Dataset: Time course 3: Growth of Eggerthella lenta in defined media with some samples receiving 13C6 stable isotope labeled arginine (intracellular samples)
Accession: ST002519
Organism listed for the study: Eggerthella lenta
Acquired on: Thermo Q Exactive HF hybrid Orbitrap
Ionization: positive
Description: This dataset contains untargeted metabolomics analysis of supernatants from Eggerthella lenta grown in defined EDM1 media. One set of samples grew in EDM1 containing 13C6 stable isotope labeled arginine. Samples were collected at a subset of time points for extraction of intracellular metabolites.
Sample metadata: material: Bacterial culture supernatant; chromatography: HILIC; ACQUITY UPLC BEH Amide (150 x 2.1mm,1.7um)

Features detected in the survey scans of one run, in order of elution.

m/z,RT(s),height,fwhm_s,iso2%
97.076,85,6.5e4,12,-
363.790,85,6.2e4,3,-
157.170,85,5.8e4,6,-
334.909,85,5.1e4,7,-
111.055,85,4.9e4,3,-
214.030,86,2.8e5,8,-
198.149,86,1.5e5,2,-
216.160,86,1.3e5,3,-
106.050,86,4.5e4,4,-
289.027,87,5.9e5,2,-
393.931,87,4.6e5,2,-
434.957,87,2.7e5,2,-
89.107,87,9.0e4,14,-
140.952,87,7.1e4,18,-
403.829,87,5.6e4,7,-
142.987,87,4.7e4,7,-
146.990,87,4.6e4,8,-
139.999,87,2.6e5,7,-
116.082,87,1.2e5,5,-
214.057,87,1.0e5,4,-
187.981,87,9.8e4,4,-
206.067,87,5.7e4,6,-
205.017,87,5.2e4,4,-
214.977,88,7.5e4,5,-
96.044,89,4.2e5,9,-
74.098,89,2.9e5,2,-
215.104,89,1.3e5,6,-
144.138,89,8.2e4,7,-
426.798,89,8.2e4,19,-
258.886,89,8.0e4,35,-
196.187,89,7.7e4,41,-
127.975,89,7.5e4,10,-
144.993,89,7.5e4,8,-
141.485,89,7.1e4,10,-
299.890,89,5.4e4,5,-
200.074,89,5.4e4,6,-
182.972,89,1.8e5,9,-
141.969,89,1.6e5,6,-
168.158,89,6.5e4,15,-
208.170,89,6.4e4,5,-
146.027,89,6.0e4,9,-
214.067,90,2.0e5,5,-
184.134,90,1.9e5,2,-
228.232,90,6.4e4,13,-
115.964,91,2.5e5,13,-
217.098,91,8.5e4,9,-
90.037,91,5.2e4,6,-
146.985,91,1.7e5,4,-
90.507,91,1.0e5,3,-
277.860,91,8.9e4,23,-
168.138,91,7.8e4,20,-
494.812,91,7.3e4,25,-
554.718,91,5.9e4,9,-
215.109,91,5.8e4,4,-
478.818,92,5.2e4,9,-
436.818,92,4.4e4,3,-
99.014,92,1.6e5,3,-
98.060,92,6.5e4,19,-
94.065,92,5.7e4,10,-
214.149,93,3.6e5,10,-
144.989,93,2.0e5,23,-
182.970,93,1.1e5,4,-
272.295,93,1.1e5,24,-
276.897,93,8.2e4,33,-
145.014,93,7.6e4,16,-
338.342,93,7.0e4,5,-
98.966,93,6.6e4,6,-
111.055,93,5.9e4,9,-
142.987,93,4.6e4,9,-
143.154,93,4.5e4,7,-
84.044,93,4.1e5,6,-
196.180,93,2.1e5,31,-
139.999,93,2.0e5,11,-
182.998,93,1.7e5,14,-
302.269,93,1.6e5,17,-
183.031,93,1.4e5,28,-
97.040,93,1.2e5,7,-
146.987,93,1.1e5,11,-
214.119,93,1.0e5,4,-
97.973,93,9.5e4,6,-
196.153,93,7.0e4,5,-
198.237,93,4.3e4,3,-
126.128,93,4.2e4,10,-
61.040,94,4.4e5,32,-
214.147,94,3.9e5,20,-
196.178,94,2.2e5,10,-
200.972,94,1.3e5,125,-
172.153,94,8.3e4,30,-
332.887,94,6.2e4,14,-
105.070,94,6.1e4,7,-
130.065,94,5.2e4,4,-
158.998,94,4.9e4,6,-
97.987,94,4.5e4,11,-
183.001,95,1.4e5,6,-
142.436,95,6.6e4,5,-
183.684,95,5.8e4,10,-
234.115,95,5.6e4,4,-
233.122,95,5.5e4,5,-
200.075,95,4.4e4,4,-
341.924,95,2.4e5,41,-
76.039,95,8.8e4,15,-
220.171,95,5.4e4,3,-
137.964,95,4.2e4,4,-
214.109,96,3.7e5,13,-
96.961,96,2.7e5,12,-
196.159,96,2.3e5,30,-
140.967,96,1.3e5,14,-
97.965,96,9.8e4,7,-
146.974,96,8.8e4,8,-
167.090,96,7.7e4,27,-
178.159,96,7.4e4,18,-
128.963,96,7.4e4,10,-
144.994,96,7.0e4,8,-
144.950,96,5.7e4,53,-
141.976,96,5.4e4,6,-
363.790,96,5.4e4,13,-
143.090,96,5.0e4,8,-
183.962,96,4.5e4,7,-
283.899,96,4.3e4,8,-
146.027,96,4.3e4,4,-
214.123,96,9.6e4,7,-
130.050,96,4.9e4,4,-
188.128,97,5.3e5,2,-
142.123,97,2.1e5,4,-
304.892,97,2.0e5,34,-
99.014,97,1.5e5,8,-
283.075,97,1.2e5,3,-
233.187,97,1.1e5,3,-
124.112,97,8.9e4,8,-
144.138,97,7.5e4,18,-
206.067,97,7.1e4,14,-
127.975,97,5.8e4,6,-
152.107,97,4.7e4,3,-
144.081,97,4.2e4,5,-
141.992,97,8.8e4,5,-
196.120,97,7.3e4,16,-
197.169,97,7.2e4,5,-
73.065,97,7.0e4,30,-
110.060,98,1.2e5,7,-
214.058,98,1.1e5,10,-
194.118,98,5.5e4,4,-
157.170,98,5.4e4,11,-
259.894,98,5.3e4,4,-
218.091,98,4.9e4,3,-
100.013,98,4.3e4,10,-
215.105,99,1.2e5,5,-
75.094,99,7.6e4,35,-
212.149,99,6.7e4,5,-
89.071,99,5.3e4,6,-
219.048,99,5.0e4,4,-
205.999,99,8.1e4,3,-
552.776,99,7.3e4,4,-
180.022,99,5.6e4,4,-
347.947,100,5.6e5,4,17
306.920,100,3.5e5,4,-
373.962,100,3.1e5,9,-
214.144,100,2.5e5,7,-
107.070,100,2.1e5,7,-
202.017,100,2.0e5,4,-
205.000,100,1.7e5,4,-
452.851,100,1.5e5,4,-
354.932,100,1.4e5,11,-
214.120,100,1.0e5,9,-
182.938,100,1.0e5,5,-
198.196,100,8.1e4,3,-
345.952,100,8.0e4,4,-
210.991,100,7.9e4,4,-
478.866,100,7.3e4,12,-
184.097,100,6.4e4,4,-
179.000,100,6.2e4,4,-
221.994,100,6.2e4,13,-
211.200,100,5.6e4,10,-
146.955,100,5.2e4,22,-
140.107,100,4.8e4,8,-
118.123,100,4.1e4,4,-
89.060,100,2.6e5,5,-
96.961,100,2.1e5,17,-
224.989,100,1.2e5,30,-
160.990,100,1.0e5,4,-
198.174,100,9.5e4,6,-
141.947,100,9.3e4,2,-
133.086,100,8.6e4,6,-
324.931,100,8.0e4,2,-
124.097,100,6.6e4,5,-
141.485,100,4.5e4,5,-
100.932,101,4.9e5,15,-
141.953,101,4.1e5,17,-
120.103,101,7.0e4,37,-
99.055,101,6.0e4,6,-
233.122,101,4.8e4,4,-
519.893,101,4.4e4,8,-
168.123,101,5.5e5,5,-
141.954,101,3.6e5,3,-
182.978,101,3.2e5,12,-
196.156,101,2.4e5,6,-
173.079,101,5.3e4,6,-
214.032,102,3.7e5,7,-
214.071,102,3.5e5,5,-
182.976,102,3.2e5,19,-
140.967,102,1.2e5,12,-
